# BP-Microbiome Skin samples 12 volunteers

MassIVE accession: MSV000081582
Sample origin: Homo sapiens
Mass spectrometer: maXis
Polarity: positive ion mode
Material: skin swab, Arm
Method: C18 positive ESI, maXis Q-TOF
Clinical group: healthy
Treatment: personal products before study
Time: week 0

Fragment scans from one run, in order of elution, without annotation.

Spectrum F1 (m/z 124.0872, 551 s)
95.060 -> 5
124.088 -> 100

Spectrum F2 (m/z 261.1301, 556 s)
80.954 -> 8
143.968 -> 9
172.091 -> 11
186.117 -> 13
187.108 -> 9
194.012 -> 8
200.236 -> 11
201.145 -> 11
218.088 -> 10
233.891 -> 7
261.132 -> 100

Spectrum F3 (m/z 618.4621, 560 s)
89.065 -> 25
115.113 -> 44
116.114 -> 31
117.090 -> 100
173.152 -> 51
174.155 -> 45
175.134 -> 70
176.130 -> 22
233.177 -> 58
235.188 -> 20
348.920 -> 22
349.252 -> 23
616.463 -> 21
616.740 -> 20

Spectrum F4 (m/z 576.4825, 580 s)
106.035 -> 10
115.109 -> 9
199.169 -> 30
226.233 -> 11
227.201 -> 100
228.202 -> 34
255.233 -> 19
283.260 -> 19
305.231 -> 11
340.051 -> 9
534.662 -> 8
559.527 -> 9
574.409 -> 8
576.484 -> 18

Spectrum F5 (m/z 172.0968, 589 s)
87.043 -> 95
149.976 -> 57
172.094 -> 100

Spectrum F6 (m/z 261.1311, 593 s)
113.890 -> 30
136.082 -> 18
165.087 -> 19
174.998 -> 9
200.132 -> 29
216.155 -> 17
220.869 -> 19
222.156 -> 15
243.142 -> 16
245.108 -> 19
261.133 -> 100

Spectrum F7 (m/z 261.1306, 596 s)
158.963 -> 3
161.086 -> 11
173.071 -> 11
178.133 -> 10
179.117 -> 2
192.115 -> 12
220.142 -> 16
222.013 -> 13
226.096 -> 10
237.996 -> 9
242.138 -> 12
246.117 -> 8
259.181 -> 9
261.130 -> 100

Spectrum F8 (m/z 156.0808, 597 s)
101.139 -> 9
113.069 -> 21
115.968 -> 14
125.971 -> 20
128.985 -> 12
129.071 -> 11
133.975 -> 9
143.999 -> 23
153.960 -> 21
156.080 -> 100

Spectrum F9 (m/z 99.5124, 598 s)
74.938 -> 11
77.995 -> 14
78.998 -> 13
79.017 -> 65
82.012 -> 12
84.993 -> 11
87.006 -> 12
88.003 -> 69
88.024 -> 88
89.003 -> 12
92.966 -> 13
97.009 -> 100
97.030 -> 84
98.011 -> 18

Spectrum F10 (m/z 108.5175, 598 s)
78.001 -> 10
87.004 -> 17
88.003 -> 6
88.900 -> 4
89.007 -> 13
90.946 -> 6
90.961 -> 6
96.009 -> 8
97.008 -> 9
98.014 -> 100
98.129 -> 4
99.013 -> 9
100.016 -> 7
101.011 -> 9

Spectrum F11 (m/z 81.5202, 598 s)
79.019 -> 100
79.076 -> 8

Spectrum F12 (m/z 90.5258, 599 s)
77.998 -> 7
79.017 -> 83
87.003 -> 17
88.023 -> 100
88.086 -> 8

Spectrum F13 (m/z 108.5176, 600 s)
77.998 -> 13
79.018 -> 12
86.006 -> 12
87.004 -> 40
88.005 -> 11
89.947 -> 9
90.945 -> 20
90.963 -> 10
94.012 -> 14
96.010 -> 26
97.948 -> 13
98.014 -> 100
100.040 -> 9
105.020 -> 8

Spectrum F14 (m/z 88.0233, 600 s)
79.019 -> 97
88.020 -> 100

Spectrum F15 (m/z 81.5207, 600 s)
79.018 -> 100
79.067 -> 6
79.285 -> 13
79.517 -> 28
